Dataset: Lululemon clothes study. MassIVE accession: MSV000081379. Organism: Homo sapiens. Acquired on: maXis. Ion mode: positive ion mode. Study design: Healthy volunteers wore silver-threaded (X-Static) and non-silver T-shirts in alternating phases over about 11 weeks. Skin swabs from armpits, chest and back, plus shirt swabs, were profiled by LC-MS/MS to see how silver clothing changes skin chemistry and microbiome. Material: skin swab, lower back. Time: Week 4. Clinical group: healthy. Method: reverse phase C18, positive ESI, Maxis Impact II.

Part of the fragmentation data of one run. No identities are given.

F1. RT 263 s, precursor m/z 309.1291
309.1315[999], 307.1858[107], 99.0433[105], 209.1511[105], 293.2039[102], 157.0992[97], 140.0017[94], 191.0807[94], 273.1846[92], 123.1166[89], 167.1006[89], 231.1397[89], 211.1749[84], 254.1350[81], 294.1782[81], 165.1268[78], 277.1123[78], 159.1200[76], 291.1529[76], 139.0772[71], 255.1710[71], 291.2137[71], 195.1405[68], 198.0864[68], 287.0726[65], 247.1047[63], 287.0963[63], 307.1559[63], 185.1077[60], 223.0134[60], 292.9464[60], 289.0939[58], 163.0478[55], 193.1233[55], 269.1183[55], 281.1581[55]

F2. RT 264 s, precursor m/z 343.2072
343.2111[999], 155.1038[431], 175.0760[325], 154.0861[295], 209.0993[280], 161.0502[265], 185.1349[265], 238.2081[265], 113.0983[257], 301.1046[257], 323.1900[257], 326.1612[257], 209.1310[250], 210.0363[250], 97.0252[242], 143.9860[242], 190.0911[242], 211.1333[242], 255.1329[242], 105.0344[235], 165.1243[227], 167.0440[227], 207.1342[227], 227.1755[227], 201.0263[220], 242.0873[220], 287.1909[212], 341.1989[212], 150.1050[204], 163.0747[204], 194.0932[204], 213.1125[204], 222.1400[204], 183.1028[197], 240.2287[197], 151.1193[189]

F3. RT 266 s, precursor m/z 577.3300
577.3336[999], 575.3240[368], 463.2327[273], 415.2420[242], 461.2399[231], 575.2744[231], 317.0967[221], 319.1533[216], 404.7180[210], 283.1886[200], 319.1869[195], 97.0624[189], 265.1447[189], 311.1249[189], 351.1171[189], 361.1777[189], 494.2767[189], 383.1196[184], 141.0688[179], 349.1719[179], 289.1819[174], 464.2034[174], 139.0372[168], 189.1120[168], 337.1062[168], 561.3536[168], 178.0662[163], 349.1971[163], 365.1664[163], 435.2448[163], 97.1016[158], 173.0896[158], 295.1353[158], 305.1400[158], 342.1446[158], 101.0500[152]

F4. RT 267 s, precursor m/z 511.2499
511.2465[999], 508.3069[395], 509.2797[370], 509.2546[321], 408.2315[259], 97.0645[253], 377.1753[210], 407.1740[210], 495.2739[204], 240.1115[197], 338.1196[197], 352.0174[197], 123.1233[191], 361.0910[191], 503.7528[185], 149.0991[179], 214.0818[179], 283.1185[179], 283.1822[179], 291.1089[179], 351.2084[179], 509.1577[179], 509.3142[179], 191.1414[173], 223.0969[173], 267.1359[173], 305.1093[173], 393.1900[173], 465.1613[173], 163.1521[166], 231.1368[166], 285.1158[166], 307.0638[166], 381.0450[166], 209.0821[160], 217.1170[160]

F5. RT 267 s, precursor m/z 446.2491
427.2302[999], 125.0956[826], 251.1660[730], 315.0931[672], 446.2502[672], 183.0328[653], 389.0873[653], 424.1076[653], 199.1250[615], 251.1439[615], 301.1635[615], 125.0577[577], 223.1177[577], 195.0989[557], 213.1097[557], 295.2040[557], 308.1606[557], 111.0891[538], 161.0957[538], 239.0973[538], 198.1230[519], 247.1393[519], 310.1004[519], 352.1108[519], 101.0622[500], 245.1335[500], 261.0613[500], 306.1781[500], 313.1871[500], 99.0443[480], 141.0902[480], 165.0860[480], 173.1369[480], 175.0947[480], 239.1281[480], 279.2083[480]

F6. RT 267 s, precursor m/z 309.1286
309.1295[999], 293.1716[124], 264.1174[115], 212.1224[112], 275.1897[107], 296.1252[107], 209.0850[98], 217.0818[98], 141.0193[95], 149.0918[92], 135.1181[89], 220.1588[89], 245.1896[89], 293.2179[89], 249.0590[86], 163.0758[81], 99.0522[78], 107.0832[78], 107.9753[78], 109.0998[78], 189.0492[78], 257.1857[78], 307.1499[75], 279.0286[72], 291.1895[72], 165.0860[69], 185.0103[69], 243.1731[66], 166.9566[63], 169.1017[63], 173.0924[63], 231.0551[63], 263.1181[63], 111.0807[60], 169.0500[60], 233.1181[60]

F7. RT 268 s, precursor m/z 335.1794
293.1717[999], 333.1955[959], 323.2797[799], 282.1208[779], 333.1084[759], 115.0082[679], 127.0813[659], 193.1206[659], 137.0639[639], 215.1116[619], 255.1362[619], 277.1788[619], 279.0885[619], 289.1483[619], 217.0437[599], 99.0822[579], 271.1479[579], 315.8784[579], 332.0029[579], 181.0927[559], 183.1056[559], 225.0106[559], 261.0614[559], 233.0573[539], 187.1128[500], 220.1700[500], 271.0954[500], 277.1324[500], 252.1296[480], 291.1497[480], 163.1318[459], 167.1007[459], 223.1296[459], 123.0394[439], 225.1032[439], 272.1457[439]

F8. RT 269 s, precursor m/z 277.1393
277.1399[999], 185.0968[87], 203.0246[74], 275.1367[74], 187.1100[71], 84.9577[69], 153.0446[69], 219.1404[69], 127.0745[66], 133.1023[61], 136.0548[61], 155.1062[61], 175.0708[61], 175.1472[56], 201.0488[56], 210.0621[56], 217.0787[54], 231.1003[48], 174.0946[43], 259.1309[41], 213.1531[38]

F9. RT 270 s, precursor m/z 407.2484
139.0505[999], 405.2204[453], 405.6802[435], 225.1628[361], 149.1014[342], 121.0994[333], 251.1280[333], 251.1974[324], 129.0916[315], 137.0881[315], 183.1054[305], 379.1694[305], 266.1114[296], 173.1185[287], 262.1241[287], 274.1136[287], 123.1166[278], 267.1649[268], 306.1604[268], 245.1271[259], 191.1853[250], 267.1324[250], 331.1142[250], 391.1560[250], 141.0475[240], 165.0475[240], 283.1585[240], 285.0147[240], 225.1389[231], 279.1374[231], 396.1780[231], 135.1226[222], 286.1893[222], 390.2467[222], 393.7361[222], 195.0375[213]

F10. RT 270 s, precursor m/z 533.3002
265.1048[999], 533.3044[549], 291.1558[412], 261.1085[281], 531.2911[175], 266.1026[159], 267.1598[134], 235.0741[131], 530.3143[131], 362.1511[128], 273.1418[125], 209.1149[122], 97.0134[119], 394.0918[119], 431.2568[119], 497.2788[119], 362.1019[115], 191.0367[112], 277.1520[112], 293.1395[112], 465.6507[112], 517.7083[112], 295.1114[109], 443.2496[106], 505.2106[106], 529.8957[106], 233.9914[103], 333.2004[103], 496.2890[103], 105.0670[100], 189.0874[100], 326.0604[100], 385.1492[100], 139.1124[97], 165.0705[97], 195.1015[97]

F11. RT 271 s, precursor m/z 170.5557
159.0414[999], 125.9970[645], 100.9660[624], 143.0036[603], 124.9928[520], 148.9580[437], 161.0083[416]

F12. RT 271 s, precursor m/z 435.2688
435.2709[999], 314.1392[130], 433.2576[129], 281.1382[68], 433.2303[61], 248.1013[53], 265.1050[52], 286.1051[52], 262.0983[50], 289.1143[50], 113.0644[49], 193.1205[49], 315.1530[49], 419.2655[47], 79.0543[46], 363.1866[46], 313.1411[44], 417.1599[44], 185.0969[43], 97.0644[41], 219.1287[41], 292.1291[40], 109.1039[38], 184.0769[38], 274.1104[38], 304.1116[38], 417.2529[38], 125.0577[37], 139.0514[37], 219.0638[37], 333.2085[37], 383.1781[37], 404.1015[37], 140.1102[36], 222.1162[36], 225.1151[36]

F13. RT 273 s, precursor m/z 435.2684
435.2728[999], 433.2628[193], 433.2371[115], 417.2675[112], 369.1655[88], 251.1184[83], 79.0540[81], 152.9953[81], 353.0827[81], 394.1076[78], 97.0644[76], 225.0373[73], 171.1119[71], 305.0603[71], 315.1614[71], 175.1129[68], 227.1273[68], 235.1259[68], 244.0930[68], 433.2991[68], 95.0831[66], 125.0910[66], 191.0834[66], 237.0997[66], 263.0599[66], 319.0782[64], 327.0752[64], 373.1248[64], 165.1268[61], 187.1072[61], 306.1290[61], 410.1648[61], 163.1138[59], 173.0713[59], 351.2813[59], 367.3426[59]

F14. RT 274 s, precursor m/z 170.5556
124.9931[999], 145.0154[568], 161.0174[548], 159.0096[490], 163.0250[353]

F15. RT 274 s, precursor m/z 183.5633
181.0630[999], 179.0233[874], 143.0011[678], 163.0318[633], 172.0580[553], 161.0132[446], 181.0410[437], 123.1211[321], 173.0617[321], 182.0426[321], 165.1320[312], 145.0186[285], 159.9704[285], 137.0066[277], 160.9693[268], 172.1243[259], 172.2027[241], 179.9849[232], 149.9880[223], 125.0889[214], 180.0223[196], 139.0773[178], 124.9876[161], 141.9597[152], 81.0123[134], 100.9941[134]

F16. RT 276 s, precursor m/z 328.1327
113.0593[999], 194.0689[398], 185.0641[253], 189.0412[114], 328.1372[104], 207.0517[98], 275.2123[61], 319.1056[58], 195.0766[53], 275.0777[51], 225.0664[48], 196.0649[46], 301.0869[43]

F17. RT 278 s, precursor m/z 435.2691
435.2730[999], 240.2352[150], 433.2519[87], 207.1116[85], 109.0667[82], 287.0746[80], 260.1354[72], 337.2088[71], 320.1973[69], 244.0779[65], 407.2227[63], 418.3125[63], 309.1545[61], 265.1576[59], 297.1098[59], 405.1075[59], 415.2650[59], 276.1158[56], 418.2718[56], 182.0509[54], 242.9809[54], 348.7151[54], 398.2347[54], 399.2090[54], 179.1046[52], 203.1357[52], 295.1770[52], 369.2084[52], 136.0852[50], 179.0299[50], 169.0294[48], 219.0907[48], 221.1945[48], 225.1064[48], 433.1455[48], 133.0635[46]

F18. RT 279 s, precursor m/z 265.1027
265.1050[999], 209.1255[63], 252.1077[61], 137.0580[60], 193.0987[52], 147.0854[51], 152.9636[51], 229.0707[45], 111.0787[40], 160.0486[39], 227.0677[39], 229.1220[39], 258.1385[37], 249.0404[36], 247.0957[34], 247.1270[33], 255.0951[33], 263.1476[33], 163.0633[31], 263.2607[30], 205.0332[28], 248.9304[25], 161.9944[21]

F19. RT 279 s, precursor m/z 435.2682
435.2708[999], 433.2552[260], 285.0555[109], 229.0948[106], 399.2925[97], 171.0992[94], 267.1459[94], 268.1102[94], 397.2100[94], 414.6993[91], 418.0966[87], 291.1100[85], 261.1483[81], 267.1687[81], 275.1206[81], 205.1302[78], 211.1579[78], 229.1310[78], 297.0171[78], 305.1234[78], 420.2371[78], 99.0444[75], 261.1195[75], 177.0529[72], 250.1510[72], 265.2159[72], 270.1554[72], 349.6640[72], 418.2025[72], 225.1094[69], 233.1153[69], 317.1896[69], 410.1414[69], 417.2601[69], 419.2783[69], 424.0055[69]

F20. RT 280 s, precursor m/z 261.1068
261.1105[999], 113.0584[856], 221.0849[307], 183.1057[264], 242.0814[221], 258.8557[136], 243.1143[121], 137.8402[71], 82.9561[43], 132.0249[43]

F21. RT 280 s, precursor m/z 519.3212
517.2776[999], 359.2138[841], 417.2216[753], 246.1825[718], 428.7344[701], 237.0787[683], 179.1072[648], 308.1224[648], 310.1743[648], 183.1084[631], 137.0883[613], 388.2161[613], 189.1069[596], 335.1749[596], 500.7452[596], 444.6560[561], 500.3174[561], 255.1301[543], 415.2794[543], 510.2543[543], 517.3966[543], 243.9379[526], 255.0856[526], 516.5092[526], 265.1430[508], 326.1041[508], 352.2980[508], 355.2158[508], 109.0646[491], 184.0717[491], 261.1453[491], 267.0971[491], 365.2769[491], 234.0862[473], 235.0836[473], 245.1387[473]

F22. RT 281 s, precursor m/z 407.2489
407.2540[999], 139.0502[216], 201.0517[177], 234.0676[156], 375.2130[156], 91.0547[143], 170.0924[138], 206.0923[138], 255.1679[138], 405.2314[138], 167.1109[134], 181.0820[134], 164.0793[130], 168.0416[130], 207.1373[125], 369.2270[125], 373.2598[125], 205.1242[121], 263.0762[121], 351.9799[121], 400.1998[121], 199.0940[117], 152.1468[112], 193.1522[112], 404.7984[112], 121.0395[108], 209.1166[108], 305.2135[108], 374.1721[108], 380.2368[108], 201.1280[104], 283.1184[104], 300.2103[104], 391.1639[104], 99.0819[99], 125.0911[99]

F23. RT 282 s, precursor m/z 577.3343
577.3290[999], 337.1047[808], 575.3080[808], 489.2823[691], 153.1260[478], 337.2018[436], 353.2065[425], 537.2053[404], 322.1205[393], 305.1857[372], 337.1572[372], 338.1093[372], 435.2530[372], 267.1586[361], 283.1319[361], 335.2159[361], 413.6937[361], 429.1257[361], 503.3058[361], 303.1490[351], 315.1036[351], 387.2157[351], 95.0541[340], 111.0806[340], 473.3360[340], 179.1070[330], 347.1025[330], 387.1687[330], 461.2500[330], 467.3629[330], 133.1001[319], 161.0628[319], 227.1365[319], 304.1533[319], 472.1409[319], 121.0352[308]

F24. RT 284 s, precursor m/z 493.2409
493.2408[999], 491.2869[212], 491.2534[204], 344.1697[126], 223.1323[119], 261.1102[119], 189.1118[114], 214.0960[108], 353.1610[106], 262.1464[103], 125.0932[98], 193.0816[98], 165.0831[96], 135.1145[93], 296.1281[93], 121.0657[91], 430.9752[91], 199.0713[88], 97.0663[86], 179.0747[86], 217.1448[86], 239.1358[86], 249.1113[86], 317.2845[86], 490.2980[86], 133.1022[83], 105.0689[81], 167.1066[81], 189.1639[81], 237.0842[81], 270.2234[81], 280.0970[81], 467.2244[81], 99.0422[78], 127.1080[78], 301.1077[78]

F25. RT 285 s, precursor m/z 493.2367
493.2433[999], 491.1717[152], 491.2648[149], 223.1325[147], 258.1382[113], 297.0201[105], 181.0819[102], 285.2636[100], 458.2844[97], 83.0467[94], 227.0614[94], 349.1360[91], 215.1028[89], 247.1674[89], 271.1248[89], 329.1856[89], 249.1425[86], 275.1995[86], 365.2161[86], 377.1906[86], 101.0581[83], 187.1536[83], 229.0734[83], 152.0780[80], 249.0935[77], 360.2550[77], 391.3098[77], 477.2924[77], 477.3303[77], 263.1174[75], 296.1867[75], 330.1475[75], 457.9519[75], 232.0793[72], 461.5388[72], 491.2300[72]

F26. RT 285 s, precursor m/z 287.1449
113.0604[999], 240.2307[280], 249.0966[148], 182.0453[144], 91.0490[140], 259.1438[140], 153.9551[120], 114.0640[113], 213.1503[113], 143.1032[109], 172.0616[109], 168.1087[101], 212.0817[97], 167.0594[89], 241.2112[89], 244.8996[89], 112.1199[86], 171.1277[86], 209.1396[86], 241.2359[86], 242.1276[86], 225.1091[82], 285.2835[82], 111.0827[78], 137.0905[78], 150.1270[78], 212.0092[78], 247.0829[78], 285.0988[78], 161.0906[74], 209.0446[74], 145.1545[70], 217.0641[70], 243.0643[70], 259.1021[70], 269.0955[70]

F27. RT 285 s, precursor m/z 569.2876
395.1991[999], 227.1324[732], 567.3154[712], 381.1844[425], 287.1199[395], 395.1364[376], 229.0885[366], 177.0633[346], 389.2129[346], 566.3760[346], 151.0605[336], 208.0897[336], 373.2097[336], 436.2838[326], 209.1548[306], 233.1229[306], 291.0443[306], 432.2086[306], 198.0977[297], 241.1029[297], 351.0576[297], 496.2537[297], 543.1482[297], 256.1646[287], 290.1277[287], 309.1261[287], 409.2116[287], 453.1150[287], 501.2927[287], 507.3302[287], 207.1342[277], 213.1183[277], 217.1257[277], 266.9242[277], 371.2310[277], 385.6810[277]

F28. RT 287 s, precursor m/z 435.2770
435.2737[999], 433.2552[539], 223.1343[180], 337.1539[171], 161.0580[166], 245.1420[162], 221.1560[153], 153.1287[145], 261.1098[145], 321.1672[145], 359.1489[145], 253.1332[140], 264.1144[140], 291.1534[140], 383.1942[140], 415.1617[140], 212.0704[136], 217.0869[136], 231.1158[127], 398.2505[127], 241.1311[123], 292.1431[123], 416.1890[123], 163.0455[118], 233.1092[118], 335.1436[118], 127.1151[114], 131.0063[110], 157.1020[110], 275.1457[110], 393.1798[110], 94.0627[105], 99.0424[105], 165.0682[105], 257.1412[105], 283.0886[105]

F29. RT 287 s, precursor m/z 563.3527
563.3572[999], 561.3442[705], 359.2047[344], 447.2716[255], 561.2626[239], 292.1950[211], 107.0854[200], 131.0861[200], 366.2296[200], 508.2374[200], 245.1508[194], 391.2039[189], 294.0747[183], 306.1435[183], 373.1794[183], 416.2336[183], 250.1164[178], 319.1895[178], 393.2311[178], 477.2874[172], 147.0419[166], 324.2259[166], 367.1754[166], 474.2164[166], 221.0138[161], 259.1281[161], 351.2073[161], 401.1849[161], 109.0978[155], 205.2015[155], 222.1165[155], 280.1477[155], 282.1177[155], 325.2379[155], 361.2087[155], 361.9509[155]

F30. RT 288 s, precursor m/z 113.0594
113.0593[999], 113.0814[484]

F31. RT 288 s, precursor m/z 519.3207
517.3149[999], 517.2780[742], 333.1769[513], 507.4930[418], 99.0423[409], 207.1371[409], 395.4848[380], 349.6672[371], 403.2037[371], 307.1906[361], 290.6808[342], 507.5292[342], 473.2969[333], 239.2204[314], 310.2335[304], 476.6605[304], 233.0815[295], 266.1082[295], 417.2291[295], 461.2794[295], 503.3057[295], 145.1041[285], 171.1172[285], 209.1598[285], 270.1452[285], 360.7277[285], 517.2350[285], 265.1053[276], 280.1240[276], 312.1974[276], 343.2213[276], 363.2094[276], 367.0490[276], 508.4836[276], 517.1649[276], 123.0791[266]

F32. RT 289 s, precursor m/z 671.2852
671.2852[999], 316.2866[385], 250.1410[261], 330.7010[261], 490.2557[242], 571.3947[242], 191.1081[236], 430.1447[236], 101.0720[223], 227.1282[223], 385.3092[217], 451.2851[211], 522.5677[211], 355.2487[205], 453.2417[205], 471.1629[205], 609.2829[205], 184.0740[199], 231.0957[199], 221.1554[192], 349.1904[192], 447.2161[192], 669.3889[192], 183.0676[186], 241.1390[186], 317.2669[186], 359.1783[186], 655.3395[186], 189.0544[180], 279.1979[180], 668.9854[180], 223.1352[174], 317.1995[174], 388.1877[174], 501.1630[174], 578.2749[174]

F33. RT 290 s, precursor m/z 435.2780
433.2574[999], 139.0500[670], 233.0813[378], 225.1178[244], 134.1082[231], 210.1140[225], 129.0983[207], 417.2769[207], 235.1289[201], 249.1813[201], 429.0798[201], 209.0703[195], 221.0755[195], 227.1662[195], 251.1467[195], 224.1031[189], 375.7374[189], 93.0666[183], 140.0770[183], 314.1248[183], 129.0508[171], 380.1703[171], 417.1921[171], 165.0781[165], 211.0705[165], 289.1818[165], 241.0378[158], 312.1760[158], 399.2398[158], 155.0689[152], 189.0900[152], 195.0946[152], 198.0667[152], 257.1023[152], 351.1729[152], 388.2348[152]

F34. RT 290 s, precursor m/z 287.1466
113.0600[999], 114.0650[154], 231.1011[119], 125.0843[107], 251.1972[104], 285.2896[104], 221.0693[101], 229.0009[101], 219.1049[97], 181.0550[94], 260.1190[94], 267.1908[88], 213.0425[85], 93.0685[82], 166.1570[82], 227.2023[82], 240.2318[82], 241.1213[82], 199.0629[79], 215.1814[79], 241.2233[79], 235.2060[75], 237.0658[69], 117.0739[66], 153.0889[66], 223.1709[66], 268.2009[66], 229.0370[63], 263.0824[63], 217.1901[60], 244.9866[60], 169.9780[57], 143.1055[53], 240.1142[53], 249.0683[50], 269.2194[47]

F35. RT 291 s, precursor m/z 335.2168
335.2203[999], 333.1698[146], 197.1568[124], 219.1461[117], 231.0880[117], 246.1318[117], 276.1051[117], 95.0869[114], 223.1003[114], 207.1368[105], 250.0622[105], 208.1399[101], 313.1301[101], 169.1507[92], 299.2617[92], 290.2121[89], 99.0818[86], 317.0256[86], 207.0336[82], 223.0950[82], 245.1404[82], 150.0975[76], 325.3628[76], 80.1024[73], 225.1118[73], 240.0061[73], 272.1517[73], 275.0802[73], 316.1929[73], 319.2172[73], 133.0987[70], 209.1508[70], 239.0784[70], 307.1366[70], 247.0356[63], 333.1245[63]

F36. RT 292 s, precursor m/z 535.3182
533.3053[999], 267.1538[371], 515.2908[371], 533.3626[340], 147.1165[282], 221.1201[269], 97.0644[256], 317.2104[256], 497.3189[243], 387.2039[237], 257.1919[224], 143.1127[218], 99.0423[211], 225.1449[211], 245.1593[211], 224.1033[205], 230.0088[205], 352.6564[205], 197.1123[199], 345.1721[199], 444.2104[199], 477.3477[199], 211.1662[192], 309.1751[192], 354.4276[192], 399.1725[192], 157.0893[186], 195.1016[186], 376.2127[186], 517.2446[186], 165.0808[179], 321.1704[179], 359.2050[179], 363.2173[179], 448.1562[179], 141.0949[173]

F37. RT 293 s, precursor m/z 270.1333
254.2455[999], 207.1141[362], 153.0940[338], 225.1868[266], 263.1278[266], 133.1024[258], 184.0769[258], 175.0893[250], 111.0869[242], 143.1056[242], 170.9766[242], 112.1220[234], 146.0749[234], 205.0215[234], 180.0704[210], 99.0819[201], 179.0377[201], 183.1809[201], 236.2434[201], 255.1965[201], 157.0818[193], 177.1613[193], 191.0863[193], 193.0984[193], 224.2358[193], 251.1533[193], 99.0423[169], 251.2101[161], 150.1367[153], 210.1806[153], 199.0631[145], 265.7867[145], 257.0674[129], 223.1682[89], 223.1206[81]

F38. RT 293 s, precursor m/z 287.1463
113.0594[999], 253.2118[472], 111.0781[310], 191.1742[310], 114.0628[294], 243.0827[294], 203.1210[287], 97.0663[279], 251.1751[271], 285.2914[263], 217.0727[256], 197.1289[240], 241.2400[240], 253.1896[225], 239.1678[217], 278.1839[217], 184.1496[209], 187.1125[209], 283.1583[209], 240.2284[201], 135.0785[194], 153.0889[194], 154.9970[194], 105.0689[186], 251.0962[186], 235.2021[178], 255.2509[170], 271.1409[170], 273.1877[170], 83.0848[163], 212.9902[163], 235.1624[155], 269.1802[155], 183.1754[147], 252.2051[147], 213.1501[139]

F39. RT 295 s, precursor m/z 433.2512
297.1302[999], 133.0660[646], 134.0684[372], 367.1747[317], 431.2449[274], 234.1163[256], 413.7987[232], 261.0772[219], 236.0797[201], 222.1221[189], 317.1571[189], 393.1515[189], 96.0937[183], 109.0685[183], 152.0730[183], 237.1426[183], 395.2431[183], 424.1729[183], 207.1398[177], 181.0470[171], 417.2747[171], 93.0858[165], 151.0751[165], 243.0859[165], 263.0050[165], 431.1906[165], 104.0590[158], 268.1326[158], 371.1602[158], 416.8385[158], 120.0817[152], 159.0673[152], 236.0001[152], 298.1346[152], 326.1359[152], 333.1757[152]

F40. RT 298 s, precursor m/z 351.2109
351.2142[999], 137.0952[348], 175.0762[348], 254.1257[321], 271.1873[321], 349.1989[321], 195.1045[312], 315.0613[312], 215.0270[303], 226.1053[277], 230.0391[277], 233.1212[277], 301.1117[277], 342.1119[277], 349.2281[268], 333.1760[259], 205.1243[250], 208.1559[250], 289.2161[250], 257.0707[232], 198.9677[214], 221.0995[214], 227.0376[214], 268.9258[205], 332.1808[205], 263.0828[196], 179.0671[187], 189.0958[178], 245.0525[178], 265.2190[178], 287.0999[178], 309.0212[170], 155.0865[161], 293.1819[161], 341.1769[161], 185.1160[152]
